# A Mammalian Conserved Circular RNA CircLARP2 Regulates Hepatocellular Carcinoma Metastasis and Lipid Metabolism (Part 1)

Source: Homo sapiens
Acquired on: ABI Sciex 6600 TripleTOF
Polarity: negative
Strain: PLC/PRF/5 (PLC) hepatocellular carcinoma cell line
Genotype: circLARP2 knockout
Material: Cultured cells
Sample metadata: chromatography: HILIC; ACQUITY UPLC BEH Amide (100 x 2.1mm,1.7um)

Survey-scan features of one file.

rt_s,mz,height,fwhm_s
867,648.6327,1.1e6,7
867,711.6290,8.6e5,6
867,762.6262,6.7e5,7
867,900.7094,4.3e5,16
867,776.5469,3.8e5,11
867,738.6649,1.9e5,16
867,884.7236,1.8e5,6
867,793.5552,9.7e4,7
869,824.7021,5.0e5,6
869,938.6957,4.4e5,8
869,916.6634,2.1e5,11
869,950.7267,1.3e5,13
869,968.6945,9.7e4,16
870,622.6169,8.5e5,7
870,736.6111,4.2e5,7
870,942.6805,4.1e5,9
870,662.6133,1.8e5,6
870,840.6523,1.0e5,11
871,926.6948,6.9e5,6
871,812.7018,6.8e5,7
871,924.7155,1.8e5,12
871,782.6019,1.7e5,7
871,750.5294,1.7e5,7
871,1078.6545,1.2e5,5
872,994.6830,2.5e5,6
872,990.7217,1.3e5,9
872,1011.6718,1.0e5,9
874,660.6333,6.7e5,7
874,723.6293,5.4e5,7
874,774.6265,3.3e5,7
874,788.5472,2.1e5,11
874,820.6157,1.7e5,7
874,720.6554,1.3e5,9
874,896.7236,9.8e4,10
875,702.6210,5.9e5,6
875,810.6422,4.6e5,12
875,729.6399,1.8e5,6
875,780.6365,1.6e5,7
877,666.6432,7.4e5,7
877,814.6364,2.7e5,9
